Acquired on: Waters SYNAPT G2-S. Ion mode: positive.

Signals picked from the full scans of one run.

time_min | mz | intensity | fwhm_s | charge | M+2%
10.68 | 180.102 | 1.8e2 | 44 | - | -
10.76 | 553.382 | 1.4e3 | 20 | - | -
10.76 | 650.851 | 4.5e2 | 64 | - | -
10.76 | 274.097 | 4.3e2 | 92 | - | -
10.76 | 509.200 | 4.2e2 | 49 | - | -
10.76 | 304.299 | 3.9e2 | 124 | - | -
10.76 | 402.357 | 3.8e2 | 44 | - | -
10.76 | 182.129 | 3.6e2 | 28 | - | -
10.76 | 241.177 | 3.4e2 | 100 | - | -
10.76 | 163.123 | 3.3e2 | 189 | - | -
10.76 | 149.110 | 3.0e2 | 28 | - | -
10.76 | 292.070 | 2.5e2 | 52 | - | -
10.76 | 378.123 | 2.4e2 | 24 | - | -
10.76 | 360.364 | 2.3e2 | 31 | - | -
10.76 | 637.246 | 2.2e2 | 79 | - | -
10.76 | 702.862 | 2.1e2 | 36 | - | -
10.82 | 638.214 | 2.3e3 | 12 | - | -
10.82 | 381.109 | 6.1e2 | 100 | - | -
10.82 | 151.124 | 5.8e2 | 161 | - | -
10.82 | 303.105 | 5.5e2 | 72 | - | -
10.82 | 498.902 | 4.1e2 | 128 | - | -
10.82 | 329.194 | 3.5e2 | 52 | - | -
10.82 | 164.128 | 3.1e2 | 44 | - | -
10.82 | 718.841 | 3.1e2 | 100 | - | -
10.82 | 698.772 | 3.0e2 | 28 | - | -
10.82 | 725.298 | 2.8e2 | 71 | - | -
10.82 | 708.810 | 1.8e2 | 28 | - | -
10.90 | 452.830 | 4.5e2 | 80 | - | -
10.90 | 750.777 | 3.9e2 | 87 | - | -
10.90 | 342.862 | 3.8e2 | 48 | - | -
10.90 | 164.143 | 3.7e2 | 24 | - | -
10.90 | 157.083 | 2.9e2 | 72 | - | -
10.90 | 402.364 | 2.9e2 | 33 | - | -
10.90 | 333.336 | 2.2e2 | 51 | - | -
10.90 | 188.130 | 1.9e2 | 24 | - | -
10.90 | 621.273 | 1.9e2 | 48 | - | -
10.95 | 441.298 | 2.3e3 | 20 | 1 | -
10.95 | 207.111 | 5.9e2 | 111 | - | -
10.95 | 136.087 | 5.6e2 | 76 | - | -
10.95 | 130.066 | 5.0e2 | 155 | - | -
